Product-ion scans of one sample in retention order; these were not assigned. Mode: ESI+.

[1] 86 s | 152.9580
peak_mz, Height
76.9879, 135
79.0048, 360
83.0581, 135
88.9617, 347
88.9977, 112
92.9075, 108
94.9860, 130
97.0130, 837
99.0098, 95
102.0229, 126
104.0052, 252
106.0099, 108
108.0894, 90
113.9720, 77
116.9347, 522
116.9897, 72
119.0219, 95
123.0040, 130
124.9616, 112
125.0084, 175
130.9917, 140
133.9843, 257
134.9304, 103
134.9512, 999
134.9827, 95
142.9952, 81
143.9893, 153
152.9560, 954

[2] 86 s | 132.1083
peak_mz, Height
78.9901, 33
79.0621, 33
80.9997, 53
84.9676, 999
86.1020, 145
86.9910, 40
90.0253, 39
94.9970, 125
95.9943, 36
99.0094, 77
102.9754, 120
104.0016, 318
105.9924, 49
116.9369, 52
120.9876, 66
124.0174, 46
124.9808, 73

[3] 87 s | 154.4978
peak_mz, Height
79.0062, 89
79.0281, 33
90.9554, 33
94.9975, 68
97.0035, 39
97.0173, 36
99.0168, 57
104.0024, 203
111.9663, 38
113.0045, 89
115.9769, 109
117.9424, 36
118.9265, 60
124.9751, 41
125.9698, 83
127.0169, 94
132.9646, 32
133.9839, 124
134.9473, 193
135.9502, 30
136.9860, 54
142.9895, 999
143.9976, 57
151.9952, 35
152.9566, 121

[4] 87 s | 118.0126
peak_mz, Height
78.9906, 34
81.9739, 52
85.9918, 148
88.0293, 63
94.9986, 286
97.0017, 208
104.0031, 999
105.0019, 42
112.9959, 33

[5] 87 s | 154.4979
peak_mz, Height
78.9915, 39
79.0050, 126
90.9521, 41
92.0554, 35
92.9565, 39
94.9994, 113
97.0039, 115
104.0038, 200
110.9807, 53
113.9428, 46
115.9699, 46
116.9409, 44
116.9919, 56
117.9377, 38
122.0100, 44
124.9802, 120
128.9914, 43
132.8543, 62
133.9649, 53
133.9862, 823
134.9542, 107
134.9981, 39
136.9445, 33
136.9970, 38
138.9507, 46
142.9900, 999
143.9893, 62
144.0094, 43
151.9979, 31

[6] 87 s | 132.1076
peak_mz, Height
84.9671, 999
86.1054, 69
90.9561, 30
94.9964, 85
97.0050, 108
102.9778, 57
103.0565, 41
104.0030, 136
105.0119, 33
106.9704, 70
108.9205, 41
115.9762, 36
117.0562, 41
120.9800, 37
123.0211, 32
124.9790, 40

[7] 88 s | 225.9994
peak_mz, Height
84.9665, 512
88.9605, 112
90.9551, 77
103.0653, 112
117.9779, 77
122.9587, 96
124.9980, 77
125.9934, 80
131.9754, 115
134.9404, 83
138.9688, 96
140.9888, 90
145.9989, 83
152.9585, 240
152.9924, 90
155.9719, 74
156.9779, 288
159.9913, 93
166.9650, 122
167.9672, 77
168.9655, 96
170.9650, 250
171.0217, 99
174.9895, 999
177.0023, 80
180.9530, 90
181.9533, 102
184.9711, 218
188.9755, 99
189.9395, 77
190.9723, 77
198.0120, 80
202.9802, 135
203.9426, 128
204.9551, 154
219.0323, 96

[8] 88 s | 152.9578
peak_mz, Height
79.0043, 95
89.0002, 100
97.0131, 260
97.0349, 89
104.0011, 184
106.0784, 95
110.9823, 181
113.0219, 51
116.9375, 41
116.9841, 87
117.0159, 100
117.9361, 51
120.0486, 57
125.0067, 76
127.9755, 125
134.9487, 772
142.9898, 108
143.9965, 89
147.0349, 60
152.9602, 999

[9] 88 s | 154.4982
peak_mz, Height
76.9872, 49
80.9998, 58
90.9550, 47
94.9977, 152
97.0017, 51
99.0129, 51
104.0054, 146
105.0109, 36
105.9989, 51
106.9709, 99
108.9597, 62
112.0521, 36
115.9775, 32
118.9295, 58
124.9809, 219
125.9685, 47
127.9758, 69
131.0070, 49
133.9850, 304
134.0225, 71
135.0031, 111
135.0184, 71
135.9489, 101
142.9901, 999
152.9585, 99

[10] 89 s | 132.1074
peak_mz, Height
84.9260, 57
84.9667, 999
85.9729, 43
86.0895, 41
86.1038, 63
86.9998, 47
88.9610, 53
97.0056, 47
102.9766, 314
104.0022, 228
117.0215, 37
120.9866, 106
122.0274, 41

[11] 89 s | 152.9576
peak_mz, Height
79.0042, 75
85.9928, 68
86.1209, 68
88.0018, 50
88.9598, 43
93.0257, 66
97.0159, 408
97.0592, 52
104.0030, 196
105.0768, 46
106.9734, 55
107.0074, 52
107.9649, 89
112.0165, 32
115.9745, 50
116.9414, 66
124.0233, 43
125.0101, 233
126.0002, 41
134.9480, 600
134.9943, 62
135.9494, 66
150.9801, 78
152.9589, 999

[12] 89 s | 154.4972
peak_mz, Height
76.0454, 60
78.9951, 127
84.0877, 62
89.9463, 50
90.9571, 80
95.0403, 67
97.0006, 142
104.0027, 212
105.0045, 80
113.0100, 77
113.0650, 80
115.0164, 80
115.9780, 62
124.9816, 285
128.9983, 65
133.9855, 837
134.9469, 130
136.9383, 45
138.9531, 55
142.9893, 999
143.9894, 165
151.0124, 85
152.9552, 157

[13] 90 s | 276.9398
peak_mz, Height
84.0540, 78
84.9666, 548
96.0882, 109
102.9792, 187
128.9881, 81
134.9479, 148
144.9295, 87
149.0284, 70
155.9718, 115
167.9207, 87
170.9742, 76
181.9305, 70
182.9948, 76
186.9389, 90
187.9985, 87
188.9894, 190
198.9313, 218
202.1512, 73
203.9374, 120
209.9546, 76
210.9326, 90
213.9083, 76
216.9534, 126
230.9329, 238
234.9555, 999
235.9578, 123
236.9505, 252
247.8791, 92
248.9490, 168
252.9654, 201
253.9242, 73
253.9602, 109
257.9724, 95
266.9555, 171
270.9423, 95
273.9238, 87

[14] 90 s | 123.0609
peak_mz, Height
77.0495, 128
79.0060, 128
80.0577, 355
96.0521, 85
97.0127, 223
102.9793, 123
103.9792, 114
115.9742, 170
123.0593, 999

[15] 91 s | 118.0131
peak_mz, Height
76.9890, 46
78.9906, 98
85.9925, 126
87.0261, 66
90.9552, 44
94.9965, 87
96.9995, 83
103.0122, 60
104.0022, 999
104.9980, 38
113.0091, 91

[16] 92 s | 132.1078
peak_mz, Height
74.9394, 43
81.0000, 39
84.9671, 999
86.1038, 104
87.0001, 33
90.9560, 35
92.9543, 36
102.9764, 146
104.0029, 37
104.9948, 36
105.0149, 52
105.9996, 32
117.0143, 43
117.0621, 43
122.0224, 39
123.0148, 76
124.9791, 140

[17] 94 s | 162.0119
peak_mz, Height
76.9883, 46
78.9918, 36
84.9682, 178
90.9528, 34
97.0031, 40
98.9947, 36
102.9782, 90
104.0025, 125
110.9864, 58
113.0078, 76
115.9744, 43
124.9790, 51
133.9864, 397
136.9557, 61
137.9635, 40
142.9631, 48
142.9907, 999
144.9862, 46
147.0813, 33
152.9608, 34

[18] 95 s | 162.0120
peak_mz, Height
78.9903, 45
84.9660, 347
85.9871, 42
94.9983, 39
97.9761, 52
102.9761, 66
104.0020, 289
105.0031, 79
108.9696, 47
115.9703, 44
116.0120, 65
118.9727, 37
123.0214, 32
124.9784, 109
132.9817, 37
133.9867, 530
134.9480, 78
142.9907, 999
144.9984, 37
145.9593, 70
147.0174, 45
154.9636, 52

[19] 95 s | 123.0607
peak_mz, Height
78.0403, 99
78.9919, 127
80.0367, 82
80.0568, 999
84.0700, 79
84.9645, 133
86.9814, 85
90.9960, 85
94.9980, 184
96.0528, 144
97.0159, 181
98.9986, 221
104.0045, 260
105.0691, 74
106.0534, 144
106.9718, 96
106.9980, 76
115.0119, 181
115.9742, 167
118.9852, 68
120.9814, 51
123.0622, 606

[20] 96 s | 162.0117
peak_mz, Height
77.0133, 63
78.9945, 74
84.9671, 197
88.9984, 74
90.9554, 68
94.9968, 68
97.0037, 145
99.0079, 74
102.9736, 128
104.0027, 456
107.0543, 60
110.0016, 96
113.0103, 104
115.9728, 147
117.9834, 52
124.9763, 106
129.9452, 60
132.9687, 44
133.9839, 472
137.9579, 46
142.9251, 55
142.9444, 38
142.9893, 999
143.0955, 44
143.1116, 38
143.1855, 41
145.9345, 57
152.0266, 90
152.9586, 98
154.9515, 131

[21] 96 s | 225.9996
peak_mz, Height
84.0485, 140
84.9672, 559
108.9633, 120
113.9694, 245
116.9348, 115
116.9749, 115
118.9518, 160
118.9715, 150
125.9695, 115
133.1011, 100
134.9252, 80
134.9472, 180
135.9426, 130
138.9659, 105
140.9873, 100
152.9137, 80
152.9349, 80
156.9754, 190
159.9922, 145
162.0004, 65
162.9363, 150
170.9448, 80
170.9692, 240
174.9884, 529
184.9400, 130
184.9710, 999
186.9423, 100
188.9865, 235
198.9638, 135
202.9860, 190
204.9509, 100
206.9896, 115
207.9835, 100
211.0333, 120
211.9920, 195
221.8929, 95

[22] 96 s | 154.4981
peak_mz, Height
76.0451, 42
78.9922, 78
94.9963, 156
96.9879, 62
97.0143, 69
97.9631, 76
101.9547, 65
104.0035, 245
107.0071, 60
110.0166, 60
110.9804, 47
114.0053, 87
114.0785, 58
115.9721, 125
116.9406, 58
117.0230, 51
124.9789, 346
125.9989, 36
133.9833, 611
134.9457, 45
134.9998, 127
135.9166, 56
136.9873, 56
137.1076, 36
142.9898, 999
143.0132, 85
143.9816, 71
146.9991, 125
151.9933, 74
152.9570, 62

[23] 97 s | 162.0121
peak_mz, Height
75.9618, 51
84.9682, 338
94.9949, 169
97.0019, 139
101.9539, 35
101.9982, 94
104.0022, 249
106.9555, 94
108.0073, 70
113.0070, 78
114.9738, 51
115.0097, 147
116.9767, 46
122.9901, 51
123.0089, 56
127.9695, 54
130.0499, 48
131.1641, 67
132.9745, 43
133.9871, 707
142.9900, 999
143.1340, 35
143.9921, 37
145.1675, 37
151.9933, 72
152.9579, 300

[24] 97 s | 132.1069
peak_mz, Height
79.0065, 77
84.9413, 42
84.9666, 999
86.1041, 153
87.0130, 72
90.9532, 58
94.9976, 60
95.0557, 58
96.9976, 98
102.9779, 360
104.0015, 307
105.0058, 86
105.9986, 146
106.9692, 42
107.0071, 51
120.0124, 70
120.9866, 116
123.0079, 93
124.9800, 177
127.0025, 51

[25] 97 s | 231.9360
peak_mz, Height
84.9666, 441
85.9672, 178
97.9733, 248
102.9753, 163
112.9271, 155
118.9719, 186
120.9796, 170
133.9780, 457
139.0003, 395
140.9201, 194
142.9891, 170
154.0128, 186
155.9866, 271
168.9285, 325
168.9812, 271
170.9672, 178
174.9065, 364
178.9519, 263
179.0730, 155
180.9160, 248
182.9420, 178
185.9737, 155
186.9385, 558
190.0640, 225
195.0173, 170
201.0068, 163
203.9449, 325
204.8984, 170
204.9523, 527
205.9461, 232
208.9365, 186
209.9545, 341
212.9259, 999
216.9437, 550
217.0642, 163
227.9600, 240

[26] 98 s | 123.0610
peak_mz, Height
78.9758, 110
79.0068, 358
79.0612, 137
80.0573, 747
80.9893, 97
94.9926, 106
95.0547, 133
96.0480, 208
97.0088, 208
98.9965, 177
102.9769, 97
104.0044, 287
106.0366, 203
106.0713, 88
107.9959, 128
113.0082, 186
115.0141, 146
115.9780, 155
123.0622, 999

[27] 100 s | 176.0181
peak_mz, Height
84.9671, 999
88.9589, 208
88.9969, 133
95.0193, 223
97.0032, 368
100.9975, 114
102.9774, 102
108.9635, 106
120.0248, 74
120.9578, 74
120.9875, 82
122.9535, 67
125.0131, 231
125.9959, 102
126.9810, 114
128.9740, 106
134.9487, 121
135.0001, 117
135.9845, 129
136.0157, 133
138.9606, 266
138.9938, 114
139.9998, 74
140.9660, 98
142.9641, 94
142.9832, 161
147.0001, 67
152.9549, 309
153.9640, 153
156.8751, 94
156.9666, 634
158.9781, 200
159.1736, 78
163.9680, 227
166.9396, 90
170.9652, 90

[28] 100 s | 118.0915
peak_mz, Height
74.9597, 115
78.9925, 106
90.0202, 187
94.9969, 110
97.0018, 389
103.0561, 135
104.0022, 778
105.0018, 178
108.9618, 120
113.0104, 130
118.0922, 999

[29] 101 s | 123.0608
peak_mz, Height
77.0176, 219
78.0410, 110
80.0560, 622
96.0524, 534
97.0018, 240
103.9990, 493
105.0681, 157
106.9702, 280
113.0054, 171
115.0109, 144
115.9760, 246
123.0609, 999

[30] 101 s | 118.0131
peak_mz, Height
75.0651, 73
78.9950, 117
81.9821, 87
85.9907, 162
91.0537, 89
94.9932, 206
96.9992, 92
104.0026, 999
113.0071, 117
115.0110, 140

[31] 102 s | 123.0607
peak_mz, Height
78.0416, 273
78.9908, 340
80.0573, 999
96.0509, 385
97.0055, 262
98.0756, 61
104.0028, 564
105.0522, 123
106.0401, 285
106.9727, 162
107.9944, 190
110.9726, 95
112.9727, 100
114.9503, 128
115.9813, 162
123.0591, 731

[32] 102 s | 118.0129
peak_mz, Height
74.9587, 41
76.9868, 107
78.9889, 80
86.9764, 51
90.9142, 52
90.9545, 39
94.9989, 103
95.0858, 39
97.0039, 74
100.9486, 49
104.0023, 999
104.1251, 31
104.9987, 167
113.0122, 54
114.0056, 64

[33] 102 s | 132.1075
peak_mz, Height
74.9883, 60
78.9901, 78
81.9871, 97
84.9660, 999
85.0062, 83
85.9698, 60
86.1033, 171
94.9976, 210
95.9863, 51
97.0150, 62
102.9780, 221
103.9804, 55
104.0019, 436
104.9167, 62
105.0072, 113
105.9972, 76
108.9658, 58
112.9721, 65
120.9349, 62
120.9865, 65
124.9834, 191

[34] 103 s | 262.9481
peak_mz, Height
84.9664, 118
104.0045, 123
115.9809, 97
129.9901, 71
135.0483, 82
135.9974, 85
136.0672, 97
140.9899, 100
142.9751, 162
144.0835, 73
167.0273, 73
170.9746, 82
172.0784, 65
177.9199, 71
179.0064, 68
179.9597, 103
181.9212, 82
193.9160, 79
201.9766, 132
204.9906, 94
208.9395, 118
211.0117, 71
216.9432, 129
218.0698, 65
218.9624, 73
226.9316, 71
227.9278, 115
231.9263, 82
234.9579, 999
235.9546, 353
238.9130, 76
242.8864, 73
244.9357, 188
245.9015, 182
252.9633, 303
253.9644, 71

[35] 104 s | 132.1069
peak_mz, Height
84.9663, 999
86.1011, 94
90.9568, 56
97.0151, 45
97.9973, 57
102.9776, 170
104.9940, 42
105.9990, 97
108.9950, 52
115.9747, 43
116.9372, 52
118.0139, 49
118.9995, 40
120.9894, 64
124.9817, 125

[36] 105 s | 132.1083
peak_mz, Height
74.9849, 39
84.9672, 999
85.9689, 58
86.1015, 233
90.9545, 158
94.9961, 80
97.0160, 109
100.9508, 56
100.9974, 46
102.9792, 323
104.0060, 165
105.9993, 58
113.0076, 70
113.9784, 90
117.0210, 44
120.9927, 105
124.9626, 80

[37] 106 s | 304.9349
peak_mz, Height
84.9652, 119
91.0607, 53
105.0748, 57
134.9459, 49
137.0439, 55
152.9594, 53
159.9232, 72
173.1167, 83
179.8817, 47
201.0472, 60
220.9574, 70
222.9467, 53
229.8902, 108
237.8574, 51
237.8838, 115
239.9436, 77
240.9399, 81
242.9012, 49
245.8972, 130
248.9430, 115
249.9481, 77
258.9094, 68
263.9063, 999
264.8154, 66
264.8874, 64
264.9161, 87
266.9547, 89
269.9261, 85
271.9399, 60
272.9241, 72
278.0042, 64
281.9157, 70
285.8901, 57
287.9167, 51
294.9456, 64
303.1292, 60

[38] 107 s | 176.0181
peak_mz, Height
74.9462, 62
74.9824, 42
78.9941, 106
79.0041, 191
84.9665, 999
85.0062, 55
88.9633, 95
88.9879, 37
90.9489, 37
95.0134, 130
97.0015, 233
100.9955, 33
106.0410, 55
106.9997, 60
113.0697, 48
113.9683, 33
119.0105, 57
120.9877, 48
125.0043, 53
125.9652, 60
126.9779, 48
133.0068, 48
134.9472, 33
138.9571, 154
139.9476, 31
140.9678, 51
142.9879, 68
148.9541, 35
150.0071, 46
150.9557, 35
152.9573, 33
156.9787, 284
158.9620, 106
170.9674, 244
173.0092, 44

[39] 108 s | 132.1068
peak_mz, Height
79.0055, 52
84.9440, 66
84.9666, 999
86.1040, 249
94.9951, 112
96.9933, 34
97.0120, 88
97.9970, 43
102.9786, 199
104.0031, 139
106.9696, 56
108.9660, 58
113.0073, 99
115.0098, 52
115.9752, 105
116.9371, 67
119.9367, 36
120.9765, 49
120.9926, 142
122.0021, 94
123.0248, 58
124.9786, 156
128.8815, 75

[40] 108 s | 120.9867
peak_mz, Height
76.0283, 103
78.9915, 217
79.0087, 142
80.0418, 142
80.0564, 79
84.9684, 257
96.0061, 95
96.9996, 999
102.9763, 150
113.0068, 103
115.0094, 107

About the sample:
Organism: Mus musculus
Mass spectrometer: impact
Time: 8 weeks post-infection
Treatment: uninfected control
Material: ear tissue, lesion-adjacent edge or matched edge
Extract: organic (dichloromethane:methanol 3:1)
Data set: Leishmania major ear infection Apr 2017
